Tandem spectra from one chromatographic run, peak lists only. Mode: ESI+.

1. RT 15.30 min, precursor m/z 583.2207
Major, above 10% of base peak at m/z 583.2186; 407.1875; 408.1903.
Minor, below 10% at m/z 530.6826; 349.1820; 561.1946; 492.4969; 535.6412; 419.1393; 561.7035; 440.2398; 540.9164; 560.7015; 297.1010; 504.2033; 386.0099; 540.1014; 418.0886.

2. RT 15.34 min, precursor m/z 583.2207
Major, above 10% of base peak at m/z 583.2194; 407.1870; 530.6810.
Minor, below 10% at m/z 408.1834; 531.1848; 275.1002; 366.1236; 560.6969; 561.2006; 559.9549; 389.1436; 552.1354; 198.1204; 272.1235; 551.1089; 504.1442; 389.0443; 115.0831; 102.0521; 562.1978; 110.0690; 529.2858.

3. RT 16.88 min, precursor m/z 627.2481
Major, above 10% of base peak at m/z 627.2456; 451.2136.
Minor, below 10% at m/z 452.2150; 393.2079.

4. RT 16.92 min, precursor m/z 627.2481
Major, above 10% of base peak at m/z 627.2454; 451.2118.
Minor, below 10% at m/z 452.2135; 132.1012; 129.1021; 504.3472; 590.8599; 609.7684; 604.7243; 266.1262; 563.4897; 147.1103; 428.0681; 222.1252; 197.1257; 608.8301; 197.0986; 618.3307; 619.3337; 215.1578; 618.8398; 393.2132.

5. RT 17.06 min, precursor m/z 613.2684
Major, above 10% of base peak at m/z 613.2669; 437.2356.
Minor, below 10% at m/z 438.2364; 445.9001; 501.5076; 286.1396; 596.3061; 235.0573; 434.1803; 113.0585; 357.0630; 553.2234; 367.9861.

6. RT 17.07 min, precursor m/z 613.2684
Major, above 10% of base peak at m/z 613.2655; 437.2348.
Minor, below 10% at m/z 438.2389; 571.5827; 116.0691; 581.7977; 100.1119; 566.2344; 330.1360; 396.8931; 437.0813; 586.5404; 437.1071; 578.1530; 286.1389; 527.5547; 223.0582; 499.2406; 436.9423; 213.2019; 525.3272; 129.1020.

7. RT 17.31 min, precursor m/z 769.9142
Major, above 10% of base peak at m/z 769.9112.
Minor, below 10% at m/z 741.8809; 359.1666; 741.3845; 212.1029; 761.3927; 761.9030; 331.1746; 129.0979; 213.1011.

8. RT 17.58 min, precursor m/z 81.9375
Major, above 10% of base peak at m/z 41.0390; 67.0410; 67.0488.
Minor, below 10% at m/z 41.0645.

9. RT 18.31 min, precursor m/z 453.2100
Major, above 10% of base peak at m/z 453.2086.

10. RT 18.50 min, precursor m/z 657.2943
Major, above 10% of base peak at m/z 657.2920; 481.2607.
Minor, below 10% at m/z 565.0208; 482.2675; 263.0930; 653.2153; 614.5013; 593.6223; 635.2290; 537.7662; 412.2108; 156.1059; 628.3506; 531.1912; 481.0974; 479.1945; 655.3002; 223.1167; 557.3049; 618.8230; 493.2543; 582.8505.

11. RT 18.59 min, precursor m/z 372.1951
Major, above 10% of base peak at m/z 355.1100; 150.0908; 132.0804; 283.1468.
Minor, below 10% at m/z 151.0994; 250.1664; 133.0886; 284.1495; 193.0967; 136.0746; 251.1745; 134.0951.

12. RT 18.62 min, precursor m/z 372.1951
Major, above 10% of base peak at m/z 355.1098; 150.0907; 283.1453; 132.0797; 250.1670.
Minor, below 10% at m/z 151.0983; 251.1736; 372.1931; 193.0964; 266.1185; 133.0871; 129.0994; 136.0739; 224.1106; 103.0527; 101.1062; 95.0850; 43.0172; 258.0615; 221.1598; 205.1511; 168.1009.

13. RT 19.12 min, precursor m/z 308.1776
Major, above 10% of base peak at m/z 308.1744; 235.1220; 263.1164.
Minor, below 10% at m/z 236.1297; 110.0713; 237.1321; 170.0353; 122.0929; 107.9663; 236.9529; 240.0373; 242.8608; 203.0154; 241.0881; 86.0979; 249.1085; 244.1113; 145.0609; 191.0242; 69.0689; 140.9224; 102.0915.

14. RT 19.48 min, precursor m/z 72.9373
Major, above 10% of base peak at m/z 72.9373; 55.9350; 45.0344.
Minor, below 10% at m/z 43.0184; 55.0551; 57.0553.

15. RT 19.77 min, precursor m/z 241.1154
Major, above 10% of base peak at m/z 168.0565; 57.0701; 151.0302.
Minor, below 10% at m/z 241.1129; 195.0893; 179.0690; 197.0544; 116.0603; 147.1153; 166.9982; 41.0403; 181.0728; 181.0879; 223.1528; 177.1277; 95.0462; 192.9123; 82.0650; 83.0853; 71.9542; 127.0290; 56.0491.

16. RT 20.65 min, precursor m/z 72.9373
Major, above 10% of base peak at m/z 72.9369; 55.9347; 44.0502.
Minor, below 10% at m/z 57.0575; 55.0540; 45.0333; 56.0599; 58.0594; 56.0504; 44.9913; 42.0335; 44.9971; 43.0175; 53.0365; 44.0929.

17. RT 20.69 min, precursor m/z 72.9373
Major, above 10% of base peak at m/z 72.9370; 55.9346; 45.0336.
Minor, below 10% at m/z 44.0497; 43.0184; 41.0382; 55.0549; 42.0335; 44.9926; 56.0561; 42.9837; 58.0600; 57.0569; 43.0553.

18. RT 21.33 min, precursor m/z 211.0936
Major, above 10% of base peak at m/z 193.0736; 126.9829; 137.0440; 70.9570; 133.1039; 58.0725; 79.0532; 85.0443; 194.0708; 85.0635; 70.0661; 97.0659; 97.9914; 91.0537; 72.9367; 122.9892; 128.9827; 155.0525; 148.9070; 151.8649; 97.9694; 149.9042.

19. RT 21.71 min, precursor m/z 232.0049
Major, above 10% of base peak at m/z 146.9882; 91.0540; 188.0133.
Minor, below 10% at m/z 190.9793; 186.9825; 119.0480; 67.9334; 95.0479; 56.9644; 52.9406; 55.9357; 92.0587; 218.9840; 104.0508.

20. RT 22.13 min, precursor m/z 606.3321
Major, above 10% of base peak at m/z 606.3298; 251.1494; 166.0605; 549.7877; 234.1228; 550.2891.
Minor, below 10% at m/z 110.0710; 223.1544; 437.2280; 252.1519; 175.1183; 86.0962; 550.7908; 566.2704; 597.3231; 324.1443; 207.1587; 235.1257; 559.3538; 438.2302; 296.1487; 178.1328.

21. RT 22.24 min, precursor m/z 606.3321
Major, above 10% of base peak at m/z 606.3300; 251.1495; 549.7880; 166.0607; 234.1226; 550.2892; 110.0710; 223.1542.
Minor, below 10% at m/z 437.2278; 252.1520; 175.1185; 86.0964; 550.7900; 566.2697; 597.3237; 324.1443; 207.1603; 488.3155; 235.1256; 588.8129; 438.2300; 597.8244.

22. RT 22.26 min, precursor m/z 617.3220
Major, above 10% of base peak at m/z 617.3188.
Minor, below 10% at m/z 175.1195; 608.8108; 251.1420; 608.3091; 603.3121; 110.0720; 587.8118; 130.0961; 609.3087; 514.5255; 575.9817; 610.0922; 207.1239; 87.0987; 561.2697; 131.0802; 506.0302; 136.0757; 281.1136; 599.2596; 400.0965.

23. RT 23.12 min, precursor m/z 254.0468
Major, above 10% of base peak at m/z 97.9685; 111.9847; 56.9431; 108.0434; 137.9973; 83.0841.
Minor, below 10% at m/z 198.0567; 211.0886; 110.9896; 77.0373; 165.1091; 192.9893; 227.1174; 237.0175; 123.9838; 196.0975; 216.9909; 106.9821; 104.0543; 193.0858; 150.9779; 158.0873.

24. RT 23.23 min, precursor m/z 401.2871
Major, above 10% of base peak at m/z 401.2845; 285.0768; 175.1188; 86.0952; 202.9634; 297.1362.
Minor, below 10% at m/z 259.1067; 230.9560; 267.0659; 279.0837; 357.1240; 156.1122; 299.2026; 323.1884; 355.0819; 199.1797; 249.0547; 366.2469; 331.0927; 135.1143; 385.1557; 279.8009.

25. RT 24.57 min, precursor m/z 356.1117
Major, above 10% of base peak at m/z 229.0703; 356.1095; 228.0620; 151.0359; 150.0278.
Minor, below 10% at m/z 120.0800; 324.1009; 148.0580; 230.0803; 291.1081; 268.1183; 232.9748; 70.0668; 185.1275; 109.0999; 277.0072; 84.0806; 274.1248; 306.0800; 245.1196; 342.1736; 203.0535.

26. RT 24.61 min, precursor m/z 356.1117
Major, above 10% of base peak at m/z 356.1088; 229.0695; 228.0621; 151.0370; 150.0290.
Minor, below 10% at m/z 324.1027; 152.8997; 211.0964; 184.0710; 311.2876; 194.0658; 67.0546; 85.0282; 84.0805; 230.0690; 267.0179; 186.0528; 297.0897; 315.1518; 285.1292; 225.0100; 158.0580.

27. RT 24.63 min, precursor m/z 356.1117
Major, above 10% of base peak at m/z 229.0698; 356.1093; 228.0625; 151.0362; 150.0283.
Minor, below 10% at m/z 122.0362; 230.0747; 67.0526; 187.0552; 72.0785; 158.0582; 202.8693; 82.0725; 211.0533; 248.9057; 181.0829; 110.0711; 86.0602; 162.0504; 152.0404; 225.0954; 220.9511.

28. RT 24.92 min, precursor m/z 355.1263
Major, above 10% of base peak at m/z 323.0990; 279.1090; 355.1262; 309.0328.
Minor, below 10% at m/z 324.1075; 311.1109; 220.0493; 311.1290; 305.0793; 182.0956; 120.0798; 111.0451; 337.0225; 101.0215; 296.0841; 149.0590; 229.0709; 233.0492; 224.9437; 228.0590; 255.1100; 61.0476.

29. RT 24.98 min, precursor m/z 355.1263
Major, above 10% of base peak at m/z 323.0982; 279.1086; 355.1248.
Minor, below 10% at m/z 311.1115; 60.0445; 229.0682; 111.0748; 199.1444; 41.0009; 280.1156; 120.0802; 228.0862; 328.1178; 324.1025; 267.0226; 236.9971; 109.0655; 190.0540; 294.1243; 132.0434; 72.0798; 184.0700.

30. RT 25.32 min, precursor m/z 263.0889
Major, above 10% of base peak at m/z 263.0865; 201.0740; 170.9910; 203.1038; 142.9608; 159.0267; 109.9618; 70.0643; 147.0782; 103.9317; 203.0531; 216.9159; 216.9976; 183.0456; 69.0686; 199.0633; 159.0798; 204.1317.
Minor, below 10% at m/z 166.9424; 219.1390; 106.0376; 227.0579.

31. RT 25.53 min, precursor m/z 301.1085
Major, above 10% of base peak at m/z 187.0355; 241.0964; 255.1112; 301.1049.
Minor, below 10% at m/z 283.1078; 213.1014; 226.0744; 256.1161; 240.0878; 187.0842; 188.0401; 164.8717; 199.0868; 154.9790; 135.0778; 254.8611; 109.1012; 199.0982; 199.0150; 78.0528; 210.0875; 127.0049.

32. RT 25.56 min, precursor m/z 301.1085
Major, above 10% of base peak at m/z 187.0362; 255.1113; 301.1056; 241.0957.
Minor, below 10% at m/z 283.1064; 227.1193; 225.0604; 213.1012; 188.0386; 229.0945; 55.0184; 212.0987; 255.0209; 226.0664; 54.0415; 83.0850; 242.1059; 147.0802; 145.0310; 237.1041; 155.0587; 59.0490.

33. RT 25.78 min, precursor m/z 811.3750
Major, above 10% of base peak at m/z 811.3719; 793.3602.
Minor, below 10% at m/z 794.3665; 251.1490; 783.3750; 724.3361; 437.2248; 566.2703; 561.2286; 706.3232; 653.3030; 166.0609; 316.1259; 324.1425; 698.2895; 766.3461; 765.3656; 775.3514; 784.3801; 234.1237; 725.3444; 110.0696.

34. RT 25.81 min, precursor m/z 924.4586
Major, above 10% of base peak at m/z 924.4542; 906.4433; 907.4438.
Minor, below 10% at m/z 811.3729; 724.3314; 896.4507; 793.3583; 897.4595; 788.0339; 869.5477; 793.4017; 566.2634; 897.4148; 435.1750; 907.3679; 299.1063; 676.2764; 364.2280; 132.0991; 110.0727; 888.4221; 437.2353.

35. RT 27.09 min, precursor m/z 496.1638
Major, above 10% of base peak at m/z 320.1302; 496.1625; 260.0867; 362.1429.
Minor, below 10% at m/z 259.0807; 321.1362; 112.0740; 193.0328; 86.0963; 259.0393; 235.0402; 71.0117; 97.0276; 85.0272; 87.0987; 478.1498; 113.0211; 277.0486; 125.0981; 263.0307; 203.0156; 174.0900.

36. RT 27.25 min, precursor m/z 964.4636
Major, above 10% of base peak at m/z 964.4606; 799.3817; 671.3235.
Minor, below 10% at m/z 558.2402; 800.3784; 946.4468; 653.3115; 407.2296; 947.4391; 862.1014; 259.0930; 665.3051; 243.1360; 540.2244; 672.3270; 300.1587; 294.1473; 794.3540; 143.1165; 795.3599; 867.4203; 371.1908.

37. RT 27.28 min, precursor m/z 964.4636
Major, above 10% of base peak at m/z 964.4592; 799.3806.
Minor, below 10% at m/z 671.3208; 86.0970; 558.2404; 800.3867; 294.1423; 540.2311; 868.4119; 500.2257; 946.4441; 407.2234; 869.2120; 643.3347; 810.3622; 782.3375; 277.1161; 372.1693; 888.4395; 670.3348; 905.8394; 143.1148.

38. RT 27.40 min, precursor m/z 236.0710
Major, above 10% of base peak at m/z 194.0951; 133.1022; 84.9580; 59.0477; 193.0866; 100.9672; 203.8818; 147.1024.
Minor, below 10% at m/z 158.0996; 178.0810; 133.1534.

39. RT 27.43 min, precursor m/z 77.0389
Major, above 10% of base peak at m/z 51.0234; 46.9875; 50.0159.
Minor, below 10% at m/z 58.9953; 59.9301; 49.3543; 51.1961; 51.3281; 51.0504.

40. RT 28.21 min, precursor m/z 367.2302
Major, above 10% of base peak at m/z 86.0963; 197.1277; 143.1171.
Minor, below 10% at m/z 225.1205; 84.0431; 250.9839; 129.0640; 95.0502; 141.0641; 97.0636; 206.9939; 181.0776; 79.0532; 253.1427; 277.8871; 178.9591; 43.0542; 310.8846; 180.1437; 127.0711; 71.0479; 264.9843.

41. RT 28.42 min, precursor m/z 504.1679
Major, above 10% of base peak at m/z 433.1281; 463.1371; 369.1123; 399.1241; 417.1313; 415.1174; 176.9446.
Minor, below 10% at m/z 434.1310; 387.1226; 464.1467; 381.1116; 400.1233; 416.1218; 315.1906; 219.1342; 359.1288; 370.1120; 351.0981; 297.1792; 279.1686; 490.2122; 388.1232.

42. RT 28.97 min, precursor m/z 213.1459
Major, above 10% of base peak at m/z 55.0541; 213.1475; 170.0466; 121.0993; 84.9373; 111.0453; 134.0900; 164.9756; 140.9978; 129.0668; 197.0974; 168.8577; 97.0983; 184.0746; 67.9354; 184.9600; 114.9595; 69.9839; 183.1160; 81.0674; 78.9858; 165.8613.

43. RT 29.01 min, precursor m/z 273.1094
Major, above 10% of base peak at m/z 164.8729; 273.1100; 165.8721; 184.8585; 197.1311; 240.8791; 79.0557; 120.8820; 149.1309; 169.8725; 147.1154; 57.0347; 228.1103; 255.0983; 152.8717; 67.9331; 240.8920; 245.1882; 168.8627; 95.0863; 212.0930; 158.0684.

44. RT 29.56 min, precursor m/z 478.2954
Major, above 10% of base peak at m/z 478.2975; 380.3305; 398.3388.
Minor, below 10% at m/z 285.1830; 381.3318; 191.1060; 303.1967; 461.1352; 399.3411; 302.1718; 260.2085; 81.0697; 83.0153; 99.0540; 372.0732; 199.0037; 243.1373; 303.0959; 175.1185; 349.0634; 271.0017; 215.1375.

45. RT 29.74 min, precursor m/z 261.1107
Major, above 10% of base peak at m/z 261.1087; 179.1009; 102.0927; 121.9883; 170.0978; 57.0706; 122.8794; 211.1166; 197.1306; 215.0335.
Minor, below 10% at m/z 57.9344; 164.0427; 144.9850; 166.8710; 133.1016; 139.0701; 171.8730; 191.9671; 215.8666; 164.0002; 85.0618; 185.2078.

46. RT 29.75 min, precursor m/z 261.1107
Major, above 10% of base peak at m/z 261.1104; 199.8664; 215.1216; 147.0815; 228.8330; 51.9383; 72.9381; 83.0483; 198.8636; 201.1238; 156.9940; 122.0486; 202.0818; 203.1034; 173.0937; 69.0680; 158.8639; 126.9487; 166.8682; 216.9376.
Minor, below 10% at m/z 151.0389; 174.8702.

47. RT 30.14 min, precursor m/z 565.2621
Major, above 10% of base peak at m/z 389.2287; 565.2618; 390.2316.
Minor, below 10% at m/z 199.0206; 101.0707; 525.0347; 357.1487; 121.0995; 355.1118; 274.2224; 306.9945; 256.1227; 547.2552; 483.1170; 370.2369; 468.2750; 371.2132; 353.2336; 431.2492.

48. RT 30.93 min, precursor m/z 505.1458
Major, above 10% of base peak at m/z 423.0910; 343.1341; 193.9192; 113.9632; 154.9890; 234.9464; 424.0928.
Minor, below 10% at m/z 344.1367; 384.1601; 464.1159; 253.1928; 325.1259; 199.0214; 161.9690; 145.1001; 465.1211; 391.1384; 194.9234; 271.2039; 432.1662.

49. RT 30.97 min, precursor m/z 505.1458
Major, above 10% of base peak at m/z 423.0910; 193.9196; 343.1344; 113.9635; 234.9457; 154.9896; 424.0922.
Minor, below 10% at m/z 344.1369; 464.1162; 384.1584; 253.1943; 199.0198; 72.9365; 325.1237; 254.1997; 405.0788; 194.9190; 323.1140; 326.1263; 114.9654; 271.2050; 202.9939.

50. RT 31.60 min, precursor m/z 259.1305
Major, above 10% of base peak at m/z 119.0485; 120.0525; 213.1371; 241.1321; 187.1193; 91.0530; 164.8711; 184.8592; 105.1116; 84.9589; 181.0776; 241.0892; 185.9494.
Minor, below 10% at m/z 92.0554; 140.9594; 180.8683; 86.9536; 124.9997; 104.1077; 244.1218; 57.0683; 174.1137.

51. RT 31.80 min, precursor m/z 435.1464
Major, above 10% of base peak at m/z 271.2049; 371.1284; 253.1924; 435.1476; 299.1995; 417.1368; 243.2093; 189.1265; 353.1198; 317.2095; 355.1360; 81.0706; 254.1956.
Minor, below 10% at m/z 345.1472; 281.1917; 399.1252; 225.0556; 334.9828; 255.2128; 159.1129; 327.1332; 184.0723.

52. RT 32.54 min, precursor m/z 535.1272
Major, above 10% of base peak at m/z 429.1342; 473.1237; 517.1130; 251.0349; 431.1143; 295.0254; 253.0143; 475.1045; 430.1375; 455.1133.
Minor, below 10% at m/z 474.1290; 518.1171; 385.1433; 235.0399; 387.1223; 165.0899; 411.1228; 535.1255; 279.0305; 476.1067; 207.0465; 249.0197.

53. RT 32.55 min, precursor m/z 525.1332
Major, above 10% of base peak at m/z 465.0975; 285.0695; 507.1092; 421.1085; 463.1187; 235.0408; 466.1005; 241.0797; 163.0749.
Minor, below 10% at m/z 185.0955; 419.1281; 377.1183; 481.1283; 286.0755; 181.0863; 223.0953; 237.0196; 422.1125; 508.1133; 464.1208; 487.1557; 445.1575.

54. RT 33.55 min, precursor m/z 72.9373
Major, above 10% of base peak at m/z 72.9370; 55.9346; 57.0571.
Minor, below 10% at m/z 45.0330; 55.0537; 56.0505; 44.9919; 41.0386; 42.0344; 43.0189; 55.0181; 44.0484.

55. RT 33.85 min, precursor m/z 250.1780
Major, above 10% of base peak at m/z 250.1741; 98.9845; 129.0709; 124.1037; 208.0691; 129.0059; 55.0167; 232.1254; 58.0727; 135.0451; 210.0424; 128.9637; 162.0992; 148.1162; 146.1014; 147.9878; 191.1059; 78.0398; 106.0704; 129.8773; 209.9299; 233.0040.

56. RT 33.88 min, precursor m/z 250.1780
Major, above 10% of base peak at m/z 250.1742; 98.9843; 170.0389; 193.0832; 158.8667; 116.8736; 56.9664; 179.0121; 84.9592; 186.1286; 129.8778; 222.0467; 204.9129; 173.8614.
Minor, below 10% at m/z 159.0657; 114.9684; 180.9167; 81.0667; 204.8021; 158.8946; 96.0742; 55.0199.

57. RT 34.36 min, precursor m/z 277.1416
Major, above 10% of base peak at m/z 277.1402; 200.8621; 133.0482; 151.1132; 159.0774; 109.1022; 180.0901; 164.8780; 173.1317; 57.0690; 182.8962; 123.1170; 56.0569; 95.0844; 230.8275; 245.1882; 181.1564; 177.1222; 128.9644; 212.9491; 187.0932; 147.1123.

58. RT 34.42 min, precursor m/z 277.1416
Major, above 10% of base peak at m/z 97.0591; 175.1416; 107.0826; 174.8574; 84.0777; 259.0934; 149.0888; 163.0827; 123.1101; 251.9758; 135.0360; 109.0568; 119.0814; 159.9913; 85.0590; 109.0939; 214.9440; 196.9811; 245.8867; 55.0501; 216.0152; 123.0761.

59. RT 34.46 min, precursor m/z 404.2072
Major, above 10% of base peak at m/z 105.0595; 121.0538; 69.0244.
Minor, below 10% at m/z 129.0432; 147.0532; 111.0331; 83.0393; 119.0385; 106.0624; 267.1110; 85.0186; 81.0239; 93.0594; 57.0249; 43.0104; 61.0199; 91.0290; 87.0338; 71.0401.

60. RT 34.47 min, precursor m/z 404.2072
Major, above 10% of base peak at m/z 105.0595; 121.0539; 69.0244.
Minor, below 10% at m/z 129.0432; 147.0536; 111.0333; 93.0597; 83.0393; 85.0184; 119.0382; 106.0625; 267.1100; 57.0252; 81.0241; 122.0567; 387.1675; 61.0199; 43.0103; 87.0339; 77.0291; 91.0287.

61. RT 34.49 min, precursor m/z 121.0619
Major, above 10% of base peak at m/z 77.0269; 91.0418; 94.0273; 93.0574.
Minor, below 10% at m/z 67.0181; 51.0128; 65.0275; 52.0085; 78.0341; 60.9754.

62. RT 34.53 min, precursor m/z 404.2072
Major, above 10% of base peak at m/z 105.0580; 121.0523; 69.0231.
Minor, below 10% at m/z 129.0420; 147.0518; 111.0315; 85.0171; 106.0612; 119.0368; 93.0584; 57.0234; 83.0380; 267.1080; 87.0332; 61.0187; 122.0559; 91.0284; 99.0324.

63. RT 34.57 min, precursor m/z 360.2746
Major, above 10% of base peak at m/z 85.0188; 60.0724; 145.0377.
Minor, below 10% at m/z 283.1776; 163.1360; 144.0903; 181.1460; 103.0285; 301.1892; 83.0761; 86.0224; 97.0913; 157.0361.

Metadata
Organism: Homo sapiens
Mass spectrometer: 6545 Q-TOF LC/MS
Data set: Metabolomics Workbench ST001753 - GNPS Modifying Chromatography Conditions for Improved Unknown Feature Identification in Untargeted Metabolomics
